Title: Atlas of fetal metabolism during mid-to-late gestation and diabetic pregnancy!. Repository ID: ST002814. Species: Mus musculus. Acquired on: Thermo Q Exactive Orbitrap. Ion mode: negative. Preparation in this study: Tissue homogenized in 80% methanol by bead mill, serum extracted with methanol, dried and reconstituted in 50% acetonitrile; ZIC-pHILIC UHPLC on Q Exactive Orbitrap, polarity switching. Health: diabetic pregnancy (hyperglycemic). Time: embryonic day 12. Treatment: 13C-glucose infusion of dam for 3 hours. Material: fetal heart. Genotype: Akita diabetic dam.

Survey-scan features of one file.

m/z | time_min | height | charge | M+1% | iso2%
176.0370 | 2.42 | 1.5e5 | - | - | -
183.0646 | 2.42 | 1.5e5 | - | - | -
188.9846 | 2.42 | 1.1e5 | - | - | -
206.1382 | 2.42 | 1.1e5 | - | - | -
182.9875 | 2.42 | 9.7e4 | - | - | -
187.1152 | 2.42 | 9.1e4 | - | - | -
170.0999 | 2.42 | 8.6e4 | - | - | -
156.9947 | 2.42 | 8.5e4 | - | - | -
91.2423 | 2.42 | 4.1e4 | - | - | -
111.0072 | 2.48 | 1.3e5 | - | - | -
241.0815 | 2.48 | 8.4e4 | - | - | -
381.2011 | 2.48 | 6.3e4 | - | - | -
182.8967 | 2.48 | 5.7e4 | - | - | -
163.0132 | 2.48 | 5.0e4 | - | - | -
279.2316 | 2.48 | 3.8e4 | - | - | -
184.9318 | 2.48 | 3.2e4 | - | - | -
121.1334 | 2.53 | 1.2e5 | - | - | -
232.1175 | 2.53 | 6.3e4 | - | - | -
205.0239 | 2.53 | 4.7e4 | - | - | -
219.0861 | 2.58 | 4.7e4 | - | - | -
200.0912 | 2.58 | 4.2e4 | - | - | -
180.0321 | 2.58 | 2.7e4 | - | - | -
138.0544 | 2.63 | 1.4e5 | - | - | -
147.0646 | 2.63 | 8.8e4 | - | - | -
122.0129 | 2.63 | 7.5e4 | - | - | -
131.0331 | 2.63 | 7.2e4 | - | - | -
173.0438 | 2.63 | 5.5e4 | - | - | -
156.0649 | 2.63 | 3.8e4 | - | - | -
95.0233 | 2.63 | 3.1e4 | - | - | -
122.0269 | 2.68 | 1.9e5 | - | - | -
283.2530 | 2.68 | 1.4e5 | - | - | -
192.0319 | 2.68 | 1.0e5 | - | - | -
182.9539 | 2.68 | 9.7e4 | - | - | -
99.0070 | 2.68 | 9.0e4 | - | - | -
119.0234 | 2.68 | 7.3e4 | - | - | -
166.0128 | 2.68 | 6.4e4 | - | - | -
123.9005 | 2.68 | 5.5e4 | - | - | -
189.0751 | 2.68 | 4.3e4 | - | - | -
178.0249 | 2.68 | 3.5e4 | - | - | -
518.2153 | 2.68 | 3.3e4 | - | - | -
250.1436 | 2.68 | 2.9e4 | - | - | -
211.0362 | 2.74 | 8.4e4 | - | - | -
167.0461 | 2.74 | 6.3e4 | - | - | -
161.0804 | 2.74 | 5.8e4 | - | - | -
253.0850 | 2.74 | 5.8e4 | - | - | -
432.1789 | 2.74 | 5.0e4 | - | - | -
191.0907 | 2.74 | 5.0e4 | - | - | -
502.2205 | 2.74 | 4.4e4 | - | - | -
277.0582 | 2.74 | 4.1e4 | - | - | -
500.2046 | 2.74 | 3.9e4 | - | - | -
105.9343 | 2.74 | 3.9e4 | - | - | -
115.0018 | 2.79 | 1.2e5 | - | - | -
151.0148 | 2.79 | 1.1e5 | - | - | -
136.0137 | 2.79 | 1.1e5 | - | - | -
217.1179 | 2.79 | 1.0e5 | - | - | -
151.0053 | 2.79 | 8.8e4 | - | - | -
137.0338 | 2.79 | 7.2e4 | - | - | -
153.0305 | 2.79 | 7.1e4 | - | - | -
168.0648 | 2.79 | 7.0e4 | - | - | -
187.1071 | 2.79 | 6.9e4 | - | - | -
185.0437 | 2.79 | 5.5e4 | - | - | -
127.0385 | 2.79 | 4.9e4 | - | - | -
235.1174 | 2.79 | 4.0e4 | - | - | -
162.0292 | 2.79 | 3.8e4 | - | - | -
210.0427 | 2.79 | 2.3e4 | - | - | -
171.0646 | 2.84 | 2.0e5 | - | - | -
154.0618 | 2.84 | 1.1e5 | - | - | -
183.0283 | 2.84 | 1.1e5 | - | - | -
177.0212 | 2.84 | 6.8e4 | - | - | -
113.0339 | 2.84 | 3.9e4 | - | - | -
97.0641 | 2.84 | 3.4e4 | - | - | -
182.9956 | 2.84 | 3.1e4 | - | - | -
105.0540 | 2.84 | 2.9e4 | - | - | -
293.1746 | 2.84 | 2.9e4 | - | - | -
201.0863 | 2.84 | 2.6e4 | - | - | -
359.0288 | 2.84 | 2.1e4 | - | - | -
267.1443 | 2.84 | 2.1e4 | - | - | -
155.0696 | 2.89 | 1.9e5 | - | - | -
188.0549 | 2.89 | 3.4e4 | - | - | -
253.2160 | 2.89 | 2.6e4 | - | - | -
190.0165 | 2.89 | 2.6e4 | - | - | -
97.0278 | 2.89 | 2.1e4 | - | - | -
120.9222 | 2.95 | 6.1e4 | - | - | -
462.0912 | 2.95 | 5.3e4 | - | - | -
704.3892 | 2.95 | 3.9e4 | - | - | -
132.8661 | 2.95 | 3.2e4 | - | - | -
445.0760 | 2.95 | 2.8e4 | - | - | -
428.0892 | 2.95 | 2.4e4 | - | - | -
166.0643 | 2.95 | 1.8e4 | - | - | -
259.0129 | 3.00 | 1.6e5 | - | - | -
136.9974 | 3.00 | 1.4e5 | - | - | -
119.0698 | 3.00 | 1.3e5 | - | - | -
325.1057 | 3.00 | 3.8e4 | - | - | -
136.0386 | 3.00 | 3.2e4 | - | - | -
197.9616 | 3.00 | 3.2e4 | - | - | -
112.0386 | 3.00 | 2.8e4 | - | - | -
158.1251 | 3.00 | 2.5e4 | - | - | -
153.9800 | 3.00 | 1.8e4 | - | - | -
436.1121 | 3.05 | 1.3e5 | - | - | -
204.0649 | 3.05 | 8.1e4 | - | - | -
227.0657 | 3.05 | 7.6e4 | 1 | 22 | -
446.1756 | 3.05 | 6.7e4 | 1 | 32 | -
254.0787 | 3.05 | 3.5e4 | - | - | -
184.9869 | 3.05 | 2.9e4 | - | - | -
177.0390 | 3.05 | 2.7e4 | - | - | -
290.0615 | 3.05 | 2.6e4 | - | - | -
171.0282 | 3.05 | 2.2e4 | - | - | -
166.0209 | 3.05 | 2.0e4 | - | - | -
252.0862 | 3.05 | 2.0e4 | - | - | -
125.0590 | 3.05 | 1.9e4 | - | - | -
445.1977 | 3.05 | 1.7e4 | - | - | -
207.0646 | 3.10 | 1.8e5 | 1 | 11 | -
281.0976 | 3.10 | 1.1e5 | 1 | 11 | -
198.0756 | 3.10 | 9.2e4 | - | - | -
154.0128 | 3.10 | 7.6e4 | - | - | -
163.0698 | 3.10 | 6.1e4 | - | - | -
218.1379 | 3.10 | 5.4e4 | - | - | -
146.0804 | 3.10 | 4.1e4 | - | - | -
218.0932 | 3.10 | 3.9e4 | - | - | -
269.0783 | 3.10 | 2.8e4 | - | - | -
86.0231 | 3.10 | 2.5e4 | - | - | -
132.9276 | 3.10 | 2.3e4 | - | - | -
439.2172 | 3.10 | 2.1e4 | - | - | -
255.0871 | 3.10 | 2.1e4 | - | - | -
100.0387 | 3.10 | 1.8e4 | - | - | -
316.0433 | 3.10 | 1.6e4 | - | - | -
240.0839 | 3.16 | 2.2e5 | - | - | -
182.9372 | 3.16 | 7.2e4 | - | - | -
220.1059 | 3.16 | 6.0e4 | - | - | -
182.0443 | 3.16 | 4.5e4 | - | - | -
218.0689 | 3.16 | 4.4e4 | - | - | -
136.9897 | 3.16 | 3.4e4 | - | - | -
140.9763 | 3.16 | 2.1e4 | - | - | -
142.0856 | 3.16 | 1.6e4 | - | - | -
238.9845 | 3.16 | 1.4e4 | - | - | -
114.0543 | 3.21 | 1.3e5 | - | - | -
438.1089 | 3.21 | 4.3e4 | - | - | -
290.0279 | 3.21 | 3.4e4 | - | - | -
312.0097 | 3.21 | 2.6e4 | - | - | -
180.0285 | 3.21 | 1.9e4 | - | - | -
179.0333 | 3.21 | 1.9e4 | - | - | -
154.0492 | 3.21 | 1.6e4 | - | - | -
463.1927 | 3.26 | 5.5e4 | - | - | -
262.0659 | 3.26 | 5.4e4 | - | - | -
139.0132 | 3.26 | 4.9e4 | - | - | -
218.1877 | 3.26 | 3.1e4 | - | - | -
239.0153 | 3.26 | 2.7e4 | - | - | -
218.1161 | 3.26 | 1.6e4 | - | - | -
90.0172 | 3.31 | 1.8e5 | - | - | -
163.0165 | 3.31 | 7.4e4 | - | - | -
218.1130 | 3.31 | 4.9e4 | - | - | -
218.1110 | 3.31 | 4.2e4 | - | - | -
188.9378 | 3.31 | 3.9e4 | - | - | -
212.0007 | 3.31 | 2.9e4 | - | - | -
407.1447 | 3.31 | 1.5e4 | - | - | -
173.1167 | 3.31 | 1.3e4 | - | - | -
429.1888 | 3.37 | 1.1e5 | 1 | 18 | -
184.9663 | 3.37 | 5.2e4 | - | - | -
177.0751 | 3.37 | 5.2e4 | - | - | -
485.1974 | 3.37 | 4.4e4 | - | - | -
322.0755 | 3.37 | 3.9e4 | - | - | -
459.1935 | 3.37 | 2.9e4 | - | - | -
361.1600 | 3.37 | 2.7e4 | - | - | -
241.0874 | 3.37 | 2.1e4 | - | - | -
478.1223 | 3.37 | 1.6e4 | - | - | -
215.0660 | 3.37 | 1.6e4 | - | - | -
226.9524 | 3.37 | 1.4e4 | - | - | -
129.9986 | 3.37 | 1.2e4 | - | - | -
198.0028 | 3.42 | 1.4e5 | - | - | -
266.0882 | 3.42 | 9.1e4 | - | - | -
88.0387 | 3.42 | 5.6e4 | - | - | -
218.0658 | 3.42 | 5.2e4 | - | - | -
218.0910 | 3.42 | 5.0e4 | - | - | -
451.1711 | 3.42 | 4.2e4 | - | - | -
221.0287 | 3.42 | 3.6e4 | - | - | -
132.0107 | 3.42 | 3.5e4 | - | - | -
131.0527 | 3.42 | 2.5e4 | - | - | -
165.0542 | 3.42 | 2.4e4 | - | - | -
106.0393 | 3.42 | 2.2e4 | - | - | -
244.1287 | 3.42 | 2.1e4 | - | - | -
256.0579 | 3.42 | 2.1e4 | - | - | -
200.0013 | 3.42 | 1.9e4 | - | - | -
77.0129 | 3.42 | 1.9e4 | - | - | -
256.0924 | 3.42 | 1.8e4 | - | - | -
136.0056 | 3.42 | 1.5e4 | - | - | -
153.0176 | 3.47 | 1.8e5 | - | - | -
124.9992 | 3.47 | 1.2e5 | - | - | -
182.9795 | 3.47 | 3.2e4 | - | - | -
344.1097 | 3.47 | 2.3e4 | - | - | -
194.0478 | 3.47 | 2.1e4 | - | - | -
133.0593 | 3.47 | 1.8e4 | - | - | -
185.0107 | 3.47 | 1.6e4 | - | - | -
155.0332 | 3.47 | 1.6e4 | - | - | -
218.1240 | 3.47 | 1.6e4 | - | - | -
229.0706 | 3.47 | 1.4e4 | - | - | -
187.0959 | 3.53 | 6.6e4 | - | - | -
144.0285 | 3.53 | 4.6e4 | - | - | -
456.2330 | 3.53 | 4.4e4 | - | - | -
127.0384 | 3.53 | 4.1e4 | - | - | -
392.0667 | 3.53 | 2.9e4 | - | - | -
